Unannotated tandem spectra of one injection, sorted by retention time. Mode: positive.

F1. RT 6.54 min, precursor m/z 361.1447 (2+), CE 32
| m/z | rel. int. |
|---|---|
| 86.0967 | 30 |
| 110.0708 | 100 |
| 147.0754 | 14 |
| 207.5960 | 17 |
| 315.1938 | 16 |
| 352.2082 | 44 |
| 361.1484 | 56 |
| 369.1992 | 23 |
| 371.1624 | 20 |

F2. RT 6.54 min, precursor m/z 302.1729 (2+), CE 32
| m/z | rel. int. |
|---|---|
| 60.0810 | 8 |
| 70.0652 | 61 |
| 81.0699 | 31 |
| 85.0278 | 31 |
| 99.0808 | 62 |
| 110.0712 | 23 |
| 114.0544 | 23 |
| 116.0703 | 23 |
| 130.0659 | 10 |
| 132.0809 | 16 |
| 144.0803 | 15 |
| 156.0766 | 53 |
| 159.0918 | 100 |
| 170.0599 | 21 |
| 195.1179 | 7 |
| 201.1272 | 10 |
| 235.1185 | 35 |
| 243.1195 | 9 |
| 253.1291 | 22 |
| 257.1317 | 6 |
| 284.1627 | 76 |
| 284.6648 | 25 |
| 285.1220 | 81 |
| 293.1671 | 33 |
| 293.6709 | 10 |
| 297.1869 | 11 |
| 315.1975 | 10 |
| 470.2591 | 15 |

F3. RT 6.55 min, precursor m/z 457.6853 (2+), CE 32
| m/z | rel. int. |
|---|---|
| 70.0649 | 7 |
| 86.0966 | 22 |
| 87.0552 | 4 |
| 110.0716 | 16 |
| 112.1121 | 27 |
| 114.0552 | 6 |
| 124.0399 | 4 |
| 136.0762 | 5 |
| 167.1173 | 5 |
| 170.0446 | 9 |
| 187.0711 | 17 |
| 201.1237 | 14 |
| 204.0980 | 32 |
| 209.1294 | 17 |
| 227.1391 | 100 |
| 255.1341 | 36 |
| 369.1757 | 18 |
| 370.1607 | 28 |
| 441.1990 | 9 |

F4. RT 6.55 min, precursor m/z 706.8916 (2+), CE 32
| m/z | rel. int. |
|---|---|
| 102.0549 | 4 |
| 110.0715 | 3 |
| 129.1023 | 43 |
| 130.0501 | 7 |
| 147.0764 | 11 |
| 186.1243 | 4 |
| 195.1144 | 2 |
| 216.0974 | 5 |
| 240.1340 | 8 |
| 260.1605 | 5 |
| 329.1836 | 2 |
| 470.2200 | 3 |
| 555.3135 | 2 |
| 565.2977 | 7 |
| 583.3077 | 9 |
| 585.3359 | 4 |
| 619.8598 | 3 |
| 633.8557 | 3 |
| 654.3669 | 3 |
| 660.3699 | 4 |
| 682.3757 | 6 |
| 684.4022 | 2 |
| 698.3608 | 2 |
| 702.0886 | 2 |
| 706.8926 | 100 |
| 731.4031 | 7 |
| 753.4123 | 3 |
| 830.4678 | 4 |

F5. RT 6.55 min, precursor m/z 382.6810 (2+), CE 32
| m/z | rel. int. |
|---|---|
| 70.0288 | 42 |
| 70.0655 | 10 |
| 72.0809 | 100 |
| 84.0449 | 15 |
| 84.0810 | 11 |
| 86.0971 | 7 |
| 87.7955 | 7 |
| 88.0393 | 71 |
| 90.4633 | 7 |
| 101.0714 | 16 |
| 110.0718 | 26 |
| 118.0869 | 31 |
| 129.1033 | 25 |
| 165.0037 | 35 |
| 238.1193 | 11 |
| 255.0959 | 17 |
| 268.0634 | 10 |
| 269.0664 | 9 |
| 315.1973 | 8 |
| 368.6848 | 12 |
| 374.1669 | 11 |
| 382.6825 | 23 |
| 504.2462 | 8 |
| 608.2840 | 9 |
| 647.2737 | 15 |
| 667.3452 | 13 |
| 677.3165 | 20 |

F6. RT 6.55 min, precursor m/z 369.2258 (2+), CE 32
| m/z | rel. int. |
|---|---|
| 70.0651 | 9 |
| 74.0599 | 22 |
| 81.0707 | 6 |
| 84.0444 | 18 |
| 84.0809 | 26 |
| 86.0964 | 15 |
| 102.0548 | 6 |
| 109.1021 | 6 |
| 110.0717 | 25 |
| 112.1124 | 15 |
| 120.0656 | 12 |
| 129.1025 | 8 |
| 146.7346 | 5 |
| 147.1165 | 8 |
| 155.0927 | 5 |
| 161.1319 | 8 |
| 177.0539 | 7 |
| 209.1302 | 9 |
| 213.0963 | 5 |
| 227.1394 | 60 |
| 248.6206 | 8 |
| 255.1349 | 15 |
| 318.6993 | 7 |
| 351.2150 | 5 |
| 360.2225 | 11 |
| 369.2246 | 100 |
| 444.2831 | 9 |
| 462.2976 | 9 |

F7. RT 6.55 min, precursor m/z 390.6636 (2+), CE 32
| m/z | rel. int. |
|---|---|
| 65.0500 | 8 |
| 72.0810 | 26 |
| 110.0709 | 8 |
| 115.0337 | 8 |
| 116.0704 | 17 |
| 149.0234 | 58 |
| 167.0330 | 9 |
| 217.1773 | 7 |
| 246.6187 | 13 |
| 260.6118 | 40 |
| 283.6162 | 30 |
| 296.1323 | 40 |
| 302.7734 | 10 |
| 332.1238 | 18 |
| 341.1296 | 100 |
| 341.6334 | 26 |
| 358.9443 | 8 |
| 390.6628 | 73 |
| 394.0230 | 7 |

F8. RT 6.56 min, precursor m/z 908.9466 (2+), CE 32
| m/z | rel. int. |
|---|---|
| 126.0542 | 3 |
| 129.1028 | 10 |
| 130.0503 | 5 |
| 136.0756 | 8 |
| 138.0551 | 8 |
| 147.0766 | 6 |
| 171.0759 | 6 |
| 204.0855 | 6 |
| 244.0925 | 5 |
| 245.0760 | 5 |
| 249.0977 | 3 |
| 284.1361 | 7 |
| 414.1637 | 3 |
| 526.2169 | 4 |
| 654.3153 | 3 |
| 768.3522 | 4 |
| 787.3884 | 4 |
| 835.9070 | 4 |
| 836.3975 | 3 |
| 895.0959 | 7 |
| 895.4448 | 6 |
| 900.4141 | 7 |
| 900.9166 | 6 |
| 908.9394 | 100 |
| 931.4440 | 10 |
| 932.4315 | 5 |
| 1030.4799 | 6 |
| 1143.5615 | 6 |

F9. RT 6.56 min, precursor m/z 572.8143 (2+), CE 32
| m/z | rel. int. |
|---|---|
| 84.0446 | 81 |
| 84.0809 | 23 |
| 86.0965 | 100 |
| 101.0711 | 24 |
| 102.0553 | 9 |
| 110.0716 | 53 |
| 120.0811 | 29 |
| 126.0548 | 18 |
| 129.1026 | 50 |
| 131.1182 | 32 |
| 136.0765 | 12 |
| 138.0546 | 15 |
| 144.0663 | 13 |
| 186.0783 | 10 |
| 201.1235 | 26 |
| 203.1034 | 12 |
| 204.0884 | 9 |
| 225.1254 | 17 |
| 231.0999 | 13 |
| 242.1497 | 35 |
| 261.1550 | 10 |
| 274.0908 | 13 |
| 332.1933 | 15 |
| 360.1390 | 9 |
| 563.8092 | 13 |
| 564.2958 | 15 |
| 903.4817 | 30 |
| 904.4909 | 14 |

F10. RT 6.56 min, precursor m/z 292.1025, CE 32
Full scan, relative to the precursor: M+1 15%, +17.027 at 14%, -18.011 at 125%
| m/z | rel. int. |
|---|---|
| 55.0180 | 26 |
| 60.0447 | 34 |
| 121.0285 | 69 |
| 126.0549 | 34 |
| 154.0495 | 30 |
| 167.0343 | 49 |
| 197.0451 | 46 |
| 214.0714 | 56 |
| 219.8682 | 41 |
| 232.0823 | 64 |
| 246.9009 | 36 |
| 261.8886 | 93 |
| 274.0929 | 100 |
| 277.9214 | 69 |

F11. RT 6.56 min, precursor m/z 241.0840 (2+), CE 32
| m/z | rel. int. |
|---|---|
| 53.3655 | 7 |
| 72.0808 | 10 |
| 84.0443 | 53 |
| 85.0477 | 16 |
| 129.0669 | 19 |
| 130.0694 | 13 |
| 167.1559 | 9 |
| 183.9119 | 100 |
| 195.1497 | 94 |
| 196.9221 | 10 |
| 201.9244 | 31 |
| 210.9900 | 15 |
| 223.0308 | 8 |
| 227.0215 | 65 |
| 227.9383 | 37 |
| 229.0019 | 64 |
| 229.9177 | 8 |
| 243.0228 | 23 |
| 259.0484 | 17 |
| 370.1303 | 10 |

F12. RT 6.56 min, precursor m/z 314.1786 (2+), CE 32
| m/z | rel. int. |
|---|---|
| 81.0701 | 5 |
| 91.0546 | 5 |
| 110.0712 | 20 |
| 138.0656 | 15 |
| 159.1178 | 7 |
| 202.1089 | 9 |
| 247.1308 | 4 |
| 258.0995 | 8 |
| 275.1248 | 71 |
| 276.1291 | 9 |
| 282.0535 | 6 |
| 282.1705 | 46 |
| 282.6731 | 15 |
| 289.2159 | 7 |
| 296.1681 | 100 |
| 296.6700 | 35 |
| 300.0613 | 27 |
| 301.0619 | 4 |
| 305.1721 | 19 |
| 305.6744 | 9 |

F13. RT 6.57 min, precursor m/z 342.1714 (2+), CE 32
| m/z | rel. int. |
|---|---|
| 51.9406 | 16 |
| 64.2515 | 14 |
| 85.0275 | 17 |
| 86.0965 | 99 |
| 95.2655 | 14 |
| 110.0719 | 52 |
| 116.0713 | 57 |
| 134.4234 | 15 |
| 156.0770 | 96 |
| 199.1815 | 51 |
| 201.1237 | 100 |
| 227.1773 | 32 |
| 267.3691 | 13 |
| 359.9331 | 15 |
| 455.2319 | 24 |
| 673.6416 | 18 |

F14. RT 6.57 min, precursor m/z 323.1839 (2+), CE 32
| m/z | rel. int. |
|---|---|
| 95.0861 | 8 |
| 110.0714 | 100 |
| 111.0747 | 11 |
| 120.9274 | 8 |
| 147.0730 | 16 |
| 156.0768 | 80 |
| 157.0805 | 18 |
| 190.8754 | 11 |
| 201.1252 | 10 |
| 202.1087 | 12 |
| 202.8715 | 10 |
| 208.8850 | 19 |
| 218.8690 | 30 |
| 220.8835 | 10 |
| 248.8806 | 10 |
| 258.8618 | 10 |
| 275.1245 | 71 |
| 276.1267 | 33 |
| 276.8732 | 9 |
| 282.1725 | 15 |
| 293.1357 | 18 |
| 294.1436 | 9 |
| 296.1745 | 14 |
| 305.1740 | 22 |
| 308.9368 | 23 |
| 314.1747 | 19 |
| 314.6844 | 13 |
| 323.1813 | 12 |

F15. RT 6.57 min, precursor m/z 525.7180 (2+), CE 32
| m/z | rel. int. |
|---|---|
| 84.0445 | 55 |
| 87.0552 | 15 |
| 90.0552 | 24 |
| 102.0551 | 15 |
| 110.0715 | 100 |
| 167.0816 | 14 |
| 170.0442 | 13 |
| 187.0709 | 24 |
| 195.0817 | 38 |
| 204.0984 | 19 |
| 213.0871 | 21 |
| 241.0823 | 29 |
| 256.1446 | 12 |
| 304.1348 | 15 |
| 324.1404 | 23 |
| 338.6458 | 12 |
| 361.1567 | 24 |
| 361.6493 | 55 |
| 362.1484 | 15 |
| 397.1675 | 43 |
| 397.6698 | 13 |
| 405.6802 | 45 |
| 406.1813 | 16 |
| 439.1586 | 13 |
| 847.3327 | 16 |
| 961.3936 | 11 |
| 962.3646 | 30 |
| 963.3513 | 11 |

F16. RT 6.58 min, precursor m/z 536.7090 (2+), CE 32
| m/z | rel. int. |
|---|---|
| 84.0445 | 12 |
| 110.0715 | 34 |
| 125.0710 | 4 |
| 195.0818 | 7 |
| 226.0800 | 6 |
| 241.0813 | 4 |
| 256.1447 | 7 |
| 263.0648 | 4 |
| 284.1411 | 4 |
| 338.1354 | 4 |
| 341.1052 | 5 |
| 412.1444 | 17 |
| 416.6717 | 21 |
| 417.1721 | 7 |
| 478.1671 | 4 |
| 492.1844 | 7 |
| 492.6793 | 12 |
| 493.1795 | 4 |
| 501.1903 | 7 |
| 527.2181 | 4 |
| 527.7021 | 5 |
| 528.2026 | 6 |
| 536.7091 | 100 |
| 549.2037 | 15 |
| 633.2787 | 5 |
| 661.2742 | 5 |
| 735.2820 | 7 |
| 832.3378 | 6 |

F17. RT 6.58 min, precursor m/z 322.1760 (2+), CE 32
| m/z | rel. int. |
|---|---|
| 81.0697 | 4 |
| 95.0855 | 5 |
| 105.0692 | 5 |
| 110.0713 | 68 |
| 131.0855 | 5 |
| 147.0719 | 22 |
| 156.0772 | 63 |
| 181.1007 | 4 |
| 185.0978 | 4 |
| 201.1285 | 4 |
| 202.1095 | 8 |
| 213.1274 | 5 |
| 215.9129 | 5 |
| 218.8673 | 7 |
| 246.8072 | 4 |
| 258.0998 | 11 |
| 275.1248 | 100 |
| 276.1246 | 11 |
| 279.1731 | 7 |
| 293.1358 | 28 |
| 294.1376 | 6 |
| 297.1863 | 13 |
| 308.9354 | 5 |
| 313.1762 | 5 |
| 315.1930 | 14 |

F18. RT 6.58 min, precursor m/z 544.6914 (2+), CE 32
| m/z | rel. int. |
|---|---|
| 84.0445 | 5 |
| 110.0713 | 8 |
| 130.0660 | 9 |
| 300.1046 | 10 |
| 309.1098 | 6 |
| 336.1160 | 6 |
| 344.6281 | 5 |
| 364.6256 | 4 |
| 380.6237 | 5 |
| 387.6299 | 7 |
| 389.1337 | 9 |
| 424.6532 | 11 |
| 425.1530 | 4 |
| 429.1480 | 14 |
| 429.6471 | 5 |
| 443.1461 | 18 |
| 443.6489 | 7 |
| 451.6585 | 5 |
| 452.1502 | 5 |
| 464.6669 | 10 |
| 465.1718 | 4 |
| 500.1624 | 6 |
| 500.6602 | 28 |
| 501.1599 | 11 |
| 509.1734 | 28 |
| 509.6719 | 12 |
| 536.1852 | 5 |
| 544.6918 | 100 |

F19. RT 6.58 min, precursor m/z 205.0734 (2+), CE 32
| m/z | rel. int. |
|---|---|
| 84.0443 | 9 |
| 84.9598 | 10 |
| 102.9471 | 4 |
| 127.9559 | 10 |
| 144.9943 | 5 |
| 145.9666 | 21 |
| 149.0238 | 11 |
| 158.9682 | 4 |
| 159.9462 | 10 |
| 163.9768 | 10 |
| 172.9858 | 25 |
| 177.0435 | 6 |
| 177.9564 | 29 |
| 187.0017 | 15 |
| 188.0718 | 9 |
| 190.9962 | 100 |
| 191.9715 | 32 |

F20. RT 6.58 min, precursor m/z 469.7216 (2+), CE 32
| m/z | rel. int. |
|---|---|
| 84.0444 | 66 |
| 102.0549 | 36 |
| 106.0497 | 16 |
| 110.0714 | 100 |
| 167.0836 | 10 |
| 185.0947 | 11 |
| 201.1259 | 12 |
| 213.1280 | 10 |
| 221.0996 | 9 |
| 231.1386 | 11 |
| 279.1739 | 10 |
| 297.1843 | 54 |
| 315.1955 | 77 |
| 316.1973 | 10 |
| 330.1368 | 9 |
| 333.2061 | 37 |
| 350.1495 | 10 |
| 378.1385 | 32 |
| 424.2582 | 16 |
| 433.7012 | 10 |
| 442.7072 | 15 |
| 451.7112 | 12 |
| 465.1717 | 15 |
| 469.7194 | 14 |
| 534.1932 | 9 |
| 552.1972 | 15 |
| 570.2170 | 65 |
| 571.2177 | 11 |

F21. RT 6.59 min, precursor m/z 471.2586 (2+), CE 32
| m/z | rel. int. |
|---|---|
| 70.0655 | 10 |
| 84.0446 | 39 |
| 84.0812 | 7 |
| 86.0966 | 9 |
| 101.0709 | 13 |
| 102.0552 | 11 |
| 110.0714 | 100 |
| 111.0751 | 9 |
| 130.0508 | 24 |
| 138.0670 | 6 |
| 141.7413 | 6 |
| 147.0764 | 28 |
| 284.1365 | 6 |
| 297.1864 | 9 |
| 315.1984 | 9 |
| 316.1991 | 8 |
| 317.2037 | 7 |
| 384.2324 | 7 |
| 452.2348 | 8 |
| 452.7095 | 7 |
| 462.2959 | 41 |
| 462.7420 | 10 |
| 463.2885 | 7 |
| 471.2594 | 98 |
| 571.2170 | 7 |
| 572.2148 | 11 |
| 587.3497 | 7 |
| 640.3772 | 8 |

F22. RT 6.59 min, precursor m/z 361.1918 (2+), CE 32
| m/z | rel. int. |
|---|---|
| 60.0445 | 57 |
| 70.0657 | 44 |
| 72.0813 | 38 |
| 84.0443 | 53 |
| 84.0806 | 22 |
| 101.0716 | 20 |
| 102.0553 | 27 |
| 110.0716 | 88 |
| 130.0506 | 51 |
| 147.0764 | 67 |
| 195.0850 | 17 |
| 208.0752 | 19 |
| 225.0986 | 100 |
| 284.1365 | 27 |
| 297.1852 | 39 |
| 315.1976 | 51 |
| 329.1808 | 19 |
| 333.2068 | 16 |
| 334.6725 | 16 |
| 343.1825 | 49 |
| 343.6825 | 23 |
| 352.1851 | 64 |
| 352.6877 | 27 |
| 361.1891 | 23 |
| 371.1696 | 43 |
| 442.2744 | 19 |
| 557.2982 | 25 |
| 616.3335 | 15 |

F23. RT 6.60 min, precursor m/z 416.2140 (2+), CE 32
| m/z | rel. int. |
|---|---|
| 72.0809 | 49 |
| 141.1024 | 9 |
| 169.0971 | 4 |
| 170.0802 | 4 |
| 187.1079 | 100 |
| 188.1101 | 6 |
| 215.1027 | 27 |
| 239.1515 | 6 |
| 274.1869 | 13 |
| 287.1342 | 7 |
| 403.2293 | 40 |
| 404.2344 | 5 |
| 518.2560 | 18 |
| 617.3265 | 25 |
| 618.3295 | 5 |

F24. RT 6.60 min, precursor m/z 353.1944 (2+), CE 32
| m/z | rel. int. |
|---|---|
| 84.0446 | 44 |
| 86.0965 | 21 |
| 101.0716 | 18 |
| 102.0550 | 19 |
| 110.0715 | 94 |
| 130.0498 | 54 |
| 136.0874 | 14 |
| 147.0769 | 55 |
| 181.1083 | 25 |
| 192.0772 | 26 |
| 201.1272 | 12 |
| 209.1031 | 100 |
| 249.0994 | 15 |
| 284.1358 | 30 |
| 297.1861 | 36 |
| 315.1951 | 60 |
| 326.1795 | 17 |
| 330.1902 | 26 |
| 333.2053 | 19 |
| 335.1873 | 21 |
| 344.1887 | 23 |
| 355.1722 | 39 |
| 424.2625 | 15 |
| 442.2698 | 50 |
| 470.2654 | 17 |
| 541.2929 | 19 |
| 616.3370 | 57 |
| 617.3361 | 17 |

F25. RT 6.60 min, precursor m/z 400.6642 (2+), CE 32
| m/z | rel. int. |
|---|---|
| 69.0701 | 9 |
| 86.0965 | 100 |
| 110.0715 | 36 |
| 253.0929 | 13 |
| 340.1250 | 4 |
| 368.1199 | 10 |
| 400.6620 | 5 |
| 483.1467 | 9 |
| 687.2393 | 12 |

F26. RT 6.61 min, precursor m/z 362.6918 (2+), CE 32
| m/z | rel. int. |
|---|---|
| 52.2454 | 33 |
| 60.0448 | 100 |
| 84.0446 | 95 |
| 86.6303 | 30 |
| 102.0555 | 75 |
| 110.0718 | 97 |
| 180.0631 | 29 |
| 181.1204 | 27 |
| 182.4697 | 28 |
| 225.0979 | 34 |
| 335.6751 | 47 |
| 344.6814 | 56 |
| 362.6891 | 44 |

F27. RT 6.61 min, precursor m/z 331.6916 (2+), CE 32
| m/z | rel. int. |
|---|---|
| 70.0651 | 84 |
| 72.0810 | 100 |
| 85.0284 | 24 |
| 110.0714 | 89 |
| 125.0977 | 20 |
| 156.5939 | 19 |
| 166.0616 | 23 |
| 171.1024 | 34 |
| 189.1146 | 26 |
| 213.0962 | 47 |
| 220.1094 | 17 |
| 235.1196 | 14 |
| 237.1353 | 24 |
| 273.1365 | 21 |
| 297.1873 | 20 |
| 308.6865 | 23 |
| 310.1519 | 15 |
| 312.1736 | 34 |
| 313.1770 | 55 |
| 313.6798 | 26 |
| 315.1933 | 46 |
| 316.1974 | 23 |
| 322.1797 | 43 |
| 322.6880 | 34 |
| 331.6906 | 15 |
| 333.2034 | 19 |
| 442.2727 | 28 |
| 545.2995 | 26 |

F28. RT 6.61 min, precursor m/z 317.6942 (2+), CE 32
| m/z | rel. int. |
|---|---|
| 70.0657 | 6 |
| 81.0699 | 5 |
| 84.0810 | 9 |
| 110.0714 | 100 |
| 129.1024 | 19 |
| 130.0870 | 6 |
| 138.0678 | 5 |
| 142.5904 | 7 |
| 147.0805 | 5 |
| 147.1140 | 12 |
| 156.0767 | 29 |
| 159.1181 | 5 |
| 185.0964 | 5 |
| 201.1282 | 8 |
| 217.1234 | 8 |
| 266.1612 | 31 |
| 267.1671 | 5 |
| 279.1753 | 7 |
| 284.1731 | 61 |
| 285.1768 | 6 |
| 297.1836 | 18 |
| 299.1916 | 7 |
| 299.6798 | 7 |
| 308.6873 | 21 |
| 309.1913 | 6 |
| 315.1953 | 23 |
| 317.6947 | 14 |
| 333.2056 | 5 |

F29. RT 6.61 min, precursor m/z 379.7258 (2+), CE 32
| m/z | rel. int. |
|---|---|
| 68.2681 | 17 |
| 70.0652 | 22 |
| 86.0965 | 95 |
| 100.9805 | 19 |
| 110.0716 | 100 |
| 131.2385 | 18 |
| 156.0773 | 74 |
| 185.1928 | 16 |
| 216.5506 | 24 |
| 251.1497 | 23 |
| 267.0582 | 43 |
| 275.1231 | 19 |
| 302.8037 | 19 |
| 361.7199 | 25 |
| 370.7204 | 65 |
| 371.2196 | 28 |
| 379.7274 | 51 |

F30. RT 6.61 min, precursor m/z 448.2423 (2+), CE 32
| m/z | rel. int. |
|---|---|
| 84.0447 | 14 |
| 84.0811 | 44 |
| 86.0964 | 24 |
| 88.0389 | 19 |
| 97.1294 | 9 |
| 104.2826 | 9 |
| 110.0718 | 99 |
| 129.1030 | 76 |
| 134.0451 | 29 |
| 167.0923 | 11 |
| 195.0882 | 48 |
| 196.0904 | 14 |
| 201.1271 | 16 |
| 272.1294 | 37 |
| 272.6310 | 51 |
| 282.1228 | 12 |
| 406.1911 | 12 |
| 407.1961 | 13 |
| 411.2084 | 9 |
| 430.7310 | 10 |
| 438.7274 | 11 |
| 439.2386 | 55 |
| 448.2406 | 100 |
| 450.6186 | 9 |
| 508.2344 | 9 |
| 543.2582 | 24 |
| 544.2563 | 27 |
| 729.2839 | 9 |

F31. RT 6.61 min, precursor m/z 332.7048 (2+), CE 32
| m/z | rel. int. |
|---|---|
| 70.0654 | 30 |
| 72.0809 | 28 |
| 81.0699 | 14 |
| 85.0288 | 32 |
| 93.0704 | 15 |
| 105.0713 | 11 |
| 107.0861 | 12 |
| 110.0712 | 46 |
| 125.0963 | 25 |
| 153.0919 | 14 |
| 156.0782 | 14 |
| 156.5932 | 13 |
| 171.1031 | 25 |
| 175.1189 | 59 |
| 189.1132 | 24 |
| 273.1338 | 14 |
| 293.6725 | 12 |
| 294.1679 | 30 |
| 295.1516 | 15 |
| 297.1856 | 19 |
| 305.6913 | 26 |
| 312.1786 | 100 |
| 314.6969 | 78 |
| 315.1966 | 92 |
| 323.6998 | 60 |
| 324.2032 | 20 |
| 336.9305 | 11 |
| 338.1946 | 12 |

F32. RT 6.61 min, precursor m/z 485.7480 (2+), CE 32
| m/z | rel. int. |
|---|---|
| 72.0812 | 7 |
| 84.0445 | 26 |
| 84.0805 | 22 |
| 86.0965 | 40 |
| 87.0554 | 10 |
| 88.0392 | 20 |
| 110.0714 | 100 |
| 129.1021 | 29 |
| 133.0618 | 18 |
| 141.1024 | 10 |
| 156.0771 | 32 |
| 156.1018 | 7 |
| 183.1144 | 8 |
| 201.1237 | 68 |
| 267.1108 | 7 |
| 458.2705 | 8 |
| 478.9155 | 8 |
| 479.2497 | 11 |
| 485.7482 | 7 |
| 529.2849 | 7 |
| 565.6560 | 7 |
| 565.9737 | 7 |
| 570.9973 | 21 |
| 571.3313 | 21 |
| 571.6599 | 16 |
| 571.9945 | 9 |
| 572.3262 | 17 |
| 613.3484 | 7 |

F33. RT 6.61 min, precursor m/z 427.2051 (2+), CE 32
| m/z | rel. int. |
|---|---|
| 70.0655 | 4 |
| 84.0444 | 5 |
| 150.0776 | 100 |
| 295.1153 | 47 |
| 427.2049 | 9 |

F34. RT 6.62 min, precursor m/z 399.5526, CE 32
| m/z | rel. int. |
|---|---|
| 70.0652 | 87 |
| 74.0605 | 34 |
| 84.0447 | 35 |
| 84.0805 | 29 |
| 86.0969 | 66 |
| 88.0399 | 29 |
| 110.0719 | 100 |
| 136.0734 | 29 |
| 140.0696 | 37 |
| 193.0456 | 32 |
| 203.1015 | 65 |
| 311.6946 | 26 |
| 381.1852 | 35 |

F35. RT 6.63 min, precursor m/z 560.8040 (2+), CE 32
| m/z | rel. int. |
|---|---|
| 84.0444 | 14 |
| 84.0808 | 16 |
| 86.0965 | 86 |
| 102.0551 | 13 |
| 129.1024 | 41 |
| 130.0507 | 9 |
| 136.0758 | 36 |
| 147.0765 | 13 |
| 185.1646 | 23 |
| 197.1286 | 24 |
| 209.0923 | 12 |
| 213.1601 | 9 |
| 215.1391 | 100 |
| 225.1250 | 15 |
| 226.1199 | 20 |
| 243.1356 | 81 |
| 338.2082 | 22 |
| 356.2183 | 26 |
| 389.2108 | 16 |
| 409.2821 | 10 |
| 437.2757 | 10 |
| 503.2536 | 19 |
| 520.2506 | 9 |
| 649.2950 | 14 |
| 666.3207 | 51 |
| 667.3192 | 12 |
| 765.3892 | 24 |
| 878.4742 | 14 |

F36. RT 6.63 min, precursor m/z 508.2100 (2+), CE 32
| m/z | rel. int. |
|---|---|
| 74.0603 | 6 |
| 86.0966 | 25 |
| 88.0396 | 9 |
| 102.0553 | 7 |
| 110.0715 | 29 |
| 120.0656 | 25 |
| 130.0658 | 17 |
| 141.1023 | 8 |
| 156.1020 | 11 |
| 159.0922 | 9 |
| 183.1139 | 5 |
| 201.1235 | 100 |
| 202.1270 | 6 |
| 229.1186 | 11 |
| 253.0927 | 15 |
| 349.1255 | 5 |
| 367.1342 | 4 |
| 368.1215 | 5 |
| 434.6843 | 5 |
| 482.1619 | 11 |
| 668.2429 | 5 |
| 710.2700 | 5 |
| 787.3039 | 14 |
| 788.3102 | 4 |
| 896.3547 | 4 |

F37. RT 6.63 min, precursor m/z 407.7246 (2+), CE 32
| m/z | rel. int. |
|---|---|
| 70.0290 | 6 |
| 70.0653 | 100 |
| 72.0809 | 6 |
| 84.0444 | 9 |
| 86.0967 | 21 |
| 88.0393 | 51 |
| 112.0872 | 15 |
| 129.0654 | 8 |
| 133.0610 | 71 |
| 203.1029 | 88 |
| 204.1065 | 5 |
| 210.0416 | 5 |
| 225.1705 | 6 |
| 226.0822 | 9 |
| 227.0651 | 19 |
| 239.1512 | 19 |
| 244.0927 | 44 |
| 256.1765 | 9 |
| 367.2067 | 9 |
| 390.2037 | 11 |
| 422.2219 | 6 |
| 472.2882 | 23 |
| 499.2599 | 23 |
| 571.3550 | 54 |
| 572.3554 | 11 |
| 584.3494 | 12 |
| 612.3362 | 14 |
| 682.3715 | 5 |

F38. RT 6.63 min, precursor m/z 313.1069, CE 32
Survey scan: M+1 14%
| m/z | rel. int. |
|---|---|
| 91.0542 | 5 |
| 140.0016 | 7 |
| 188.0602 | 5 |
| 206.0710 | 7 |
| 253.0856 | 9 |
| 271.0964 | 33 |
| 281.0826 | 41 |
| 283.0323 | 4 |
| 299.0935 | 100 |

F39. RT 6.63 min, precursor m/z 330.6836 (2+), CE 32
| m/z | rel. int. |
|---|---|
| 57.2006 | 8 |
| 70.0653 | 57 |
| 93.7564 | 8 |
| 110.0714 | 22 |
| 113.9473 | 9 |
| 129.0994 | 8 |
| 166.0601 | 15 |
| 207.1211 | 9 |
| 213.0980 | 24 |
| 223.0836 | 15 |
| 235.1208 | 14 |
| 261.1616 | 8 |
| 269.0481 | 8 |
| 271.1040 | 10 |
| 281.0799 | 29 |
| 297.1842 | 12 |
| 299.0934 | 100 |
| 310.1550 | 14 |
| 312.6723 | 57 |
| 313.0994 | 38 |
| 313.1704 | 19 |
| 315.1926 | 15 |
| 316.0677 | 15 |
| 317.0647 | 24 |
| 321.6762 | 43 |
| 322.1764 | 15 |
| 330.6828 | 18 |
| 424.2578 | 17 |

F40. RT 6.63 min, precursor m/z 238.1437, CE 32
| m/z | rel. int. |
|---|---|
| 73.0467 | 8 |
| 105.0334 | 7 |
| 107.0526 | 5 |
| 149.0599 | 100 |
| 208.0312 | 6 |
| 208.0701 | 11 |
| 223.9798 | 5 |
| 224.0646 | 60 |
| 225.0453 | 7 |
| 238.1411 | 24 |

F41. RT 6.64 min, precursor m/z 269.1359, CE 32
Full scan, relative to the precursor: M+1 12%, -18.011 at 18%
| m/z | rel. int. |
|---|---|
| 109.7696 | 11 |
| 123.0415 | 63 |
| 181.0838 | 100 |

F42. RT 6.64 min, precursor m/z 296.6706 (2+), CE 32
| m/z | rel. int. |
|---|---|
| 265.0219 | 7 |
| 281.0516 | 22 |
| 283.0316 | 17 |
| 299.0617 | 100 |

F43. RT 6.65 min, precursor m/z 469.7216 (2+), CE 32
| m/z | rel. int. |
|---|---|
| 72.0813 | 18 |
| 84.0444 | 55 |
| 84.0813 | 33 |
| 86.0962 | 31 |
| 93.9208 | 12 |
| 99.2656 | 13 |
| 102.0549 | 15 |
| 106.0501 | 17 |
| 110.0714 | 100 |
| 129.1023 | 32 |
| 159.7435 | 13 |
| 215.8363 | 13 |
| 297.1870 | 25 |
| 315.1928 | 28 |
| 333.2007 | 16 |
| 411.8668 | 20 |
| 528.2521 | 14 |
| 570.2199 | 19 |

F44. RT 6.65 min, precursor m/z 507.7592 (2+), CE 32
| m/z | rel. int. |
|---|---|
| 72.0809 | 23 |
| 74.0602 | 15 |
| 84.0444 | 42 |
| 84.0810 | 30 |
| 86.0964 | 45 |
| 102.0551 | 84 |
| 110.0715 | 37 |
| 120.0647 | 16 |
| 129.1024 | 69 |
| 130.0844 | 16 |
| 140.0703 | 25 |
| 147.1123 | 33 |
| 185.0920 | 19 |
| 195.0763 | 23 |
| 201.1238 | 69 |
| 213.0859 | 20 |
| 226.1191 | 18 |
| 241.0819 | 40 |
| 259.0923 | 39 |
| 261.1573 | 38 |
| 265.1164 | 25 |
| 324.1200 | 17 |
| 332.1929 | 100 |
| 342.1306 | 25 |
| 431.2610 | 56 |
| 471.1706 | 45 |
| 544.3488 | 25 |
| 584.2591 | 21 |

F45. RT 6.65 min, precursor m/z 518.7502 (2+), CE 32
| m/z | rel. int. |
|---|---|
| 72.0808 | 5 |
| 84.0443 | 11 |
| 84.0809 | 20 |
| 86.0964 | 7 |
| 101.0709 | 3 |
| 102.0550 | 11 |
| 110.0714 | 23 |
| 120.0811 | 23 |
| 121.0846 | 4 |
| 129.1023 | 16 |
| 130.0864 | 5 |
| 136.0765 | 7 |
| 140.0719 | 4 |
| 147.1134 | 6 |
| 201.1251 | 3 |
| 213.0878 | 3 |
| 241.0833 | 4 |
| 259.0921 | 5 |
| 319.1430 | 4 |
| 324.1235 | 4 |
| 354.1754 | 4 |
| 468.9175 | 4 |
| 471.1757 | 7 |
| 509.7309 | 3 |
| 511.9398 | 5 |
| 512.2673 | 4 |
| 518.7510 | 100 |
| 890.3721 | 3 |

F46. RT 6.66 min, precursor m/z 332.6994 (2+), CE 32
| m/z | rel. int. |
|---|---|
| 55.0548 | 9 |
| 72.0809 | 100 |
| 85.0288 | 8 |
| 110.0717 | 43 |
| 129.1020 | 9 |
| 153.0919 | 8 |
| 156.5928 | 16 |
| 157.0954 | 8 |
| 175.1186 | 10 |
| 213.0964 | 22 |
| 237.1361 | 6 |
| 299.2032 | 8 |
| 300.6929 | 11 |
| 305.6853 | 7 |
| 309.6975 | 40 |
| 310.1976 | 14 |
| 312.1755 | 29 |
| 313.1796 | 12 |
| 314.6910 | 11 |
| 315.1950 | 15 |
| 323.6967 | 11 |
| 332.7021 | 12 |
| 426.2757 | 16 |
| 444.2834 | 17 |
| 445.2876 | 6 |
| 529.3006 | 8 |
| 547.3162 | 23 |
| 548.3133 | 8 |

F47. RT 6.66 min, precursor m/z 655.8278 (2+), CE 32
| m/z | rel. int. |
|---|---|
| 110.0714 | 28 |
| 120.0811 | 5 |
| 145.0607 | 4 |
| 157.0974 | 15 |
| 185.0925 | 10 |
| 197.1285 | 10 |
| 216.0983 | 5 |
| 224.1043 | 5 |
| 235.1189 | 8 |
| 319.1390 | 10 |
| 526.2552 | 6 |
| 575.2748 | 12 |
| 575.5979 | 9 |
| 581.2758 | 100 |
| 581.6031 | 68 |
| 581.9255 | 12 |
| 655.8227 | 10 |
| 707.3432 | 8 |
| 707.8286 | 4 |
| 750.8601 | 7 |
| 751.3484 | 4 |
| 779.3671 | 16 |
| 779.8591 | 10 |
| 817.3933 | 5 |
| 822.8821 | 19 |
| 823.3835 | 11 |
| 871.4111 | 7 |
| 1051.5175 | 6 |

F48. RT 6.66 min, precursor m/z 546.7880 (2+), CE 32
| m/z | rel. int. |
|---|---|
| 84.0445 | 47 |
| 84.0809 | 16 |
| 86.0965 | 48 |
| 87.0552 | 8 |
| 101.0711 | 18 |
| 102.0551 | 25 |
| 110.0715 | 36 |
| 129.1022 | 23 |
| 130.0495 | 15 |
| 136.0757 | 36 |
| 147.0765 | 14 |
| 178.0862 | 13 |
| 185.1649 | 26 |
| 203.1030 | 8 |
| 215.1402 | 8 |
| 223.1079 | 100 |
| 224.1104 | 10 |
| 231.0973 | 11 |
| 251.1026 | 34 |
| 350.1715 | 14 |
| 537.7807 | 16 |
| 546.7860 | 12 |
| 556.6280 | 9 |
| 637.6693 | 9 |
| 714.0284 | 11 |
| 714.3619 | 12 |
| 751.0410 | 15 |
| 751.3722 | 13 |

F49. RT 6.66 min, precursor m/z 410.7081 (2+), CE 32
| m/z | rel. int. |
|---|---|
| 60.1730 | 32 |
| 60.5597 | 34 |
| 78.9899 | 40 |
| 84.0441 | 55 |
| 84.0807 | 62 |
| 88.0395 | 45 |
| 110.0704 | 93 |
| 122.7929 | 32 |
| 172.2295 | 36 |
| 384.1842 | 40 |
| 402.2347 | 100 |
| 410.7104 | 44 |
| 442.2688 | 43 |

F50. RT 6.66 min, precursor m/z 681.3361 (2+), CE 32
| m/z | rel. int. |
|---|---|
| 101.0708 | 19 |
| 102.0553 | 17 |
| 110.0716 | 100 |
| 129.1020 | 57 |
| 130.0503 | 31 |
| 136.0757 | 97 |
| 137.0801 | 11 |
| 140.0706 | 13 |
| 147.0767 | 28 |
| 156.0784 | 13 |
| 159.0750 | 10 |
| 183.1107 | 11 |
| 185.0917 | 13 |
| 185.1651 | 15 |
| 195.0819 | 12 |
| 201.1244 | 15 |
| 226.1182 | 12 |
| 231.0964 | 14 |
| 235.1436 | 45 |
| 242.1499 | 11 |
| 263.1396 | 16 |
| 302.7870 | 11 |
| 655.3140 | 11 |
| 674.6725 | 13 |
| 675.3389 | 11 |
| 676.3363 | 20 |
| 677.3193 | 12 |
| 681.3331 | 83 |

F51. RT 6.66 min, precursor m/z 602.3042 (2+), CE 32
| m/z | rel. int. |
|---|---|
| 84.0445 | 38 |
| 84.0807 | 14 |
| 86.0967 | 30 |
| 101.0709 | 12 |
| 110.0715 | 40 |
| 111.0747 | 5 |
| 120.0809 | 6 |
| 129.0659 | 5 |
| 129.1016 | 19 |
| 130.0503 | 9 |
| 136.0757 | 8 |
| 144.0659 | 5 |
| 147.0769 | 7 |
| 185.1642 | 9 |
| 195.0849 | 5 |
| 201.1271 | 9 |
| 204.0866 | 5 |
| 216.0979 | 5 |
| 232.1403 | 14 |
| 442.2689 | 5 |
| 459.2669 | 5 |
| 461.2867 | 5 |
| 462.2960 | 7 |
| 480.2562 | 10 |
| 488.7690 | 6 |
| 584.2854 | 7 |
| 593.2731 | 5 |
| 602.3053 | 100 |

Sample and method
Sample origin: Homo sapiens
MS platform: Thermo Q Exactive HF-X Orbitrap
Clinical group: normal semen quality
Material: seminal plasma
Birth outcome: Live birth
This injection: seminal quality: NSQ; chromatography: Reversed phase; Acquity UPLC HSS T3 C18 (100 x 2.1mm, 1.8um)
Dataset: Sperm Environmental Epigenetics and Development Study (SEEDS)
